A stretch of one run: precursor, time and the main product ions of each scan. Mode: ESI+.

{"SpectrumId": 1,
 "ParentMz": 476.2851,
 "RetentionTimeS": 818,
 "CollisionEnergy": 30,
 "masses": [59.0602, 64.0975, 88.1120, 93.1057, 102.1278, 397.4446, 414.0012],
 "heights": [58, 40, 100, 38, 46, 40, 37]}

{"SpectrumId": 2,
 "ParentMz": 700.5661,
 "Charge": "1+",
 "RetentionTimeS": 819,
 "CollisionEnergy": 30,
 "masses": [88.1120, 317.8831, 368.0556, 398.4763, 495.4339, 594.8311, 632.9050],
 "heights": [100, 18, 22, 22, 25, 21, 20]}

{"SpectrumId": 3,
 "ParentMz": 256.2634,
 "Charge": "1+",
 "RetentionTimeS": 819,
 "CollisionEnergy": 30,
 "masses": [95.9213, 194.0110, 256.2627],
 "heights": [14, 14, 100]}

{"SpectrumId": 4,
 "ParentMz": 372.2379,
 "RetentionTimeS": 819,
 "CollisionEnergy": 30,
 "masses": [59.0604, 62.3710, 88.1119, 92.5591, 284.6818, 289.0432],
 "heights": [22, 21, 100, 19, 19, 23]}

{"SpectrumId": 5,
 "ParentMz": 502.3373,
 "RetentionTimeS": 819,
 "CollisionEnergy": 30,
 "masses": [59.0604, 88.1121, 96.0585, 102.1272, 123.0796, 146.9984, 166.8397, 205.2330],
 "heights": [52, 100, 31, 34, 34, 31, 32, 34]}

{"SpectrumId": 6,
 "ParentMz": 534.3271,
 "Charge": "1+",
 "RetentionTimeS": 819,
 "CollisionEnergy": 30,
 "masses": [88.1121, 215.0085, 256.2266, 380.7903],
 "heights": [100, 74, 71, 81]}

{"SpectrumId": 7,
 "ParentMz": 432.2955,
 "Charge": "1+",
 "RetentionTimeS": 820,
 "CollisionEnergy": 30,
 "masses": [59.0602, 78.4096, 88.1119, 92.5004, 108.5302, 119.5936, 396.1056],
 "heights": [18, 18, 100, 13, 15, 14, 14]}

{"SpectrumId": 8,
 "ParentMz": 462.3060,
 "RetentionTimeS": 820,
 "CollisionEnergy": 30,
 "masses": [72.0057, 88.1121, 102.1276, 123.0799, 232.2397],
 "heights": [35, 100, 43, 38, 42]}

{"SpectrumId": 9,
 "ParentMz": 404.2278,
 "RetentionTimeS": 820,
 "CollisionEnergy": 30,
 "masses": [58.7457, 71.1620, 88.1122, 105.5242, 225.8042, 307.5996, 401.8556],
 "heights": [28, 28, 100, 27, 28, 36, 30]}

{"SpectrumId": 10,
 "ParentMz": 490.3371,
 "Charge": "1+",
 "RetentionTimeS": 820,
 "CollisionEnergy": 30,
 "masses": [59.0603, 70.9511, 82.8965, 88.1119, 125.0790, 138.9772, 379.7908, 466.0003],
 "heights": [61, 34, 35, 100, 33, 33, 36, 38]}

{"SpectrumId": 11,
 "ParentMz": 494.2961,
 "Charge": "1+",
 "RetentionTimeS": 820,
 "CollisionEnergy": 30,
 "masses": [59.0606, 69.8359, 78.6154, 79.7413, 97.0647, 238.6420, 426.8167],
 "heights": [100, 79, 62, 62, 82, 74, 71]}

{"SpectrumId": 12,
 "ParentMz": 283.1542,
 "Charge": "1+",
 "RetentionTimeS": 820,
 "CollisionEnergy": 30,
 "masses": [56.9867, 107.9272, 167.4576, 237.1154],
 "heights": [91, 95, 100, 94]}

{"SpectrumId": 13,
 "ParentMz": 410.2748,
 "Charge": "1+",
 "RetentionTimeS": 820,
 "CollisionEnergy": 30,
 "masses": [62.7959, 99.2365, 113.6063, 123.0805, 159.1941, 294.0472],
 "heights": [94, 87, 85, 100, 85, 95]}

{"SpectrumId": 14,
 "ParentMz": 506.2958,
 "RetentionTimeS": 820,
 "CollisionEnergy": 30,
 "masses": [84.1950, 88.1121, 101.0594, 182.0676],
 "heights": [24, 100, 29, 26]}

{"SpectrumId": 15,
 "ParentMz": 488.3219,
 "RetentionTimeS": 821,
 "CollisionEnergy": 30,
 "masses": [59.0602, 60.6299, 67.6737, 88.1118, 96.7725, 100.5056, 103.2692, 124.2797, 150.7249, 186.2130],
 "heights": [39, 25, 24, 100, 22, 24, 25, 23, 25, 26]}

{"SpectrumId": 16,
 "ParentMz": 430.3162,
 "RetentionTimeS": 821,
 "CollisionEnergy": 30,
 "masses": [59.0603, 88.1120, 102.1275, 106.9991, 170.1245, 179.9581],
 "heights": [50, 100, 40, 37, 33, 38]}

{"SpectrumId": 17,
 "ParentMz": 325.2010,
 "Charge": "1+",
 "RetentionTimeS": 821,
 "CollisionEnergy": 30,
 "masses": [51.2571, 53.5891, 61.0535, 64.3235, 66.0064, 114.4722, 123.0808, 137.7795, 239.6669],
 "heights": [66, 77, 73, 72, 61, 65, 100, 73, 76]}

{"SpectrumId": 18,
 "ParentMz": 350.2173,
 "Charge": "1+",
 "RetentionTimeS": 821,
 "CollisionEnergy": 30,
 "masses": [54.7102, 62.6467, 83.7133, 96.2162, 277.5312],
 "heights": [97, 100, 97, 100, 97]}

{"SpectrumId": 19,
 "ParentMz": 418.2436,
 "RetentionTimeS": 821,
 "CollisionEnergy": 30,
 "masses": [51.0064, 88.1121, 102.1275, 115.0757, 118.0240, 313.1141],
 "heights": [32, 100, 31, 32, 29, 32]}

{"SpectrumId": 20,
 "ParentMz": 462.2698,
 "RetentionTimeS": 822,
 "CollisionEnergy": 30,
 "masses": [59.0606, 87.0097, 88.1120, 97.0648, 102.1279, 238.9772, 386.1421],
 "heights": [40, 34, 100, 51, 64, 42, 41]}

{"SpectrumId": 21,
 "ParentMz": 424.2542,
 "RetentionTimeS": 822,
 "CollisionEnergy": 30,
 "masses": [80.0412, 88.1120, 198.8754, 239.1491, 390.3375],
 "heights": [67, 99, 71, 100, 72]}

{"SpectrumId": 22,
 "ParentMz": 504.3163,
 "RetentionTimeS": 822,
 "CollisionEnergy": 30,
 "masses": [88.1118, 101.1165, 102.1267, 117.0111, 409.0100],
 "heights": [100, 25, 36, 30, 29]}

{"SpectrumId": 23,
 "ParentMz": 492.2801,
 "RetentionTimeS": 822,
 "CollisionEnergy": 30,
 "masses": [59.0604, 88.1120, 102.1272, 223.7587],
 "heights": [23, 49, 100, 23]}

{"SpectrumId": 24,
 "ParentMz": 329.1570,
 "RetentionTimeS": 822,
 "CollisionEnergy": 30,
 "masses": [70.9735, 78.9495, 204.8271, 262.2895],
 "heights": [99, 88, 100, 100]}

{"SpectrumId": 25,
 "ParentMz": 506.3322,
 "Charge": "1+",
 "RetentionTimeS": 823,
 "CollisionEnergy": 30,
 "masses": [69.0419, 69.1082, 70.5219, 73.2129, 74.0965, 88.1120, 266.3891],
 "heights": [18, 17, 17, 22, 22, 100, 18]}

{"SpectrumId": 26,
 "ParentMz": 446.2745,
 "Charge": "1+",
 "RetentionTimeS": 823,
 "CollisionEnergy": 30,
 "masses": [51.9144, 59.0605, 88.1119, 102.1282],
 "heights": [20, 22, 100, 26]}

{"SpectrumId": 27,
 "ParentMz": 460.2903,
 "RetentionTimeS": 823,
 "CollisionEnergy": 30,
 "masses": [83.0088, 88.1121, 92.1146, 102.1273, 109.1011, 119.0854, 159.0654, 383.3145],
 "heights": [27, 57, 27, 61, 31, 79, 100, 38]}

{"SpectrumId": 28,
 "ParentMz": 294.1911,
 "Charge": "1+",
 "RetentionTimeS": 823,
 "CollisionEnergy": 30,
 "masses": [52.7701, 90.5404, 91.4475, 108.1161, 120.3193, 176.3669, 201.3679, 221.1202],
 "heights": [100, 72, 76, 80, 73, 73, 75, 68]}

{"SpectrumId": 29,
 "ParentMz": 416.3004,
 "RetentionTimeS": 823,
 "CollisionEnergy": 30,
 "masses": [59.0603, 88.1120, 102.1275, 370.9008],
 "heights": [43, 100, 39, 31]}

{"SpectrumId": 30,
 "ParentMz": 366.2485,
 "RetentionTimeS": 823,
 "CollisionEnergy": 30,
 "masses": [77.7073, 84.1487, 146.0208, 313.8456],
 "heights": [95, 82, 91, 100]}

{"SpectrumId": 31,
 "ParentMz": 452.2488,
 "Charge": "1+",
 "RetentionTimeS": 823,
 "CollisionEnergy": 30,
 "masses": [97.0645, 126.9684, 133.0863, 188.1652, 233.2875, 239.1506],
 "heights": [51, 55, 100, 45, 47, 63]}

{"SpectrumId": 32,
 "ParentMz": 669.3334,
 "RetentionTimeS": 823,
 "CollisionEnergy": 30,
 "masses": [85.3066, 248.4552, 367.9919],
 "heights": [100, 83, 89]}

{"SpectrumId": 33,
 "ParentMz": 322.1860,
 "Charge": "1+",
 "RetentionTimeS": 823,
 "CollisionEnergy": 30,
 "masses": [54.3473, 86.2318, 115.0723, 211.7439, 212.1940],
 "heights": [80, 76, 85, 74, 100]}

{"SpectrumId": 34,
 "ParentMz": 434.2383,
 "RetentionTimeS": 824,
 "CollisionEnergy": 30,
 "masses": [59.0602, 74.0964, 88.1120, 97.0642],
 "heights": [54, 47, 100, 44]}

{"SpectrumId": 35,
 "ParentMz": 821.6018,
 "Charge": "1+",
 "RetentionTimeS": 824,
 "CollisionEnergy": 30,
 "masses": [114.8760, 165.2067, 184.0743, 605.5528],
 "heights": [34, 32, 100, 72]}

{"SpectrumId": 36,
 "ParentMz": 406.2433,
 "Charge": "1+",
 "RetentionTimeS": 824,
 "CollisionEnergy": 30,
 "masses": [51.3559, 63.9926, 68.3033, 81.7562, 84.7963, 88.1120, 169.2326, 262.7295],
 "heights": [65, 59, 58, 57, 51, 100, 47, 61]}

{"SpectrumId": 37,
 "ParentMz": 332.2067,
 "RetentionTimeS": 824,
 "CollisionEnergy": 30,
 "masses": [55.7819, 66.8055, 72.1081, 162.9240],
 "heights": [87, 84, 100, 84]}

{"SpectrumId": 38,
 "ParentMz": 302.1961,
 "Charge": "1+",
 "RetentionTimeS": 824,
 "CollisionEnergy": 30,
 "masses": [146.7737],
 "heights": [100]}

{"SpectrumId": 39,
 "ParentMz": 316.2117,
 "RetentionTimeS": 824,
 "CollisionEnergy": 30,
 "masses": [69.0434, 119.0975, 123.1170, 145.9621, 218.0127, 260.8612, 316.2133],
 "heights": [53, 46, 53, 53, 60, 54, 100]}

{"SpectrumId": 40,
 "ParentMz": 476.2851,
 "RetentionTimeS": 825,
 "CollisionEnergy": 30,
 "masses": [59.0604, 88.1121, 102.1279, 115.0149, 226.9944],
 "heights": [71, 100, 61, 45, 48]}

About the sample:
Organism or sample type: Caenorhabditis elegans
Mass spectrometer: Thermo Orbitrap ID-X Tribrid
Medium: NGM plates with OP50, 51 mM NaCl
Material: whole worms (day 1 adults)
Method: positive mode lipidomics, C18
Time: day 1 adult
Genotype: osm-8(dr170) mutant
Sample: sample source: C.Elegans tissue
Title: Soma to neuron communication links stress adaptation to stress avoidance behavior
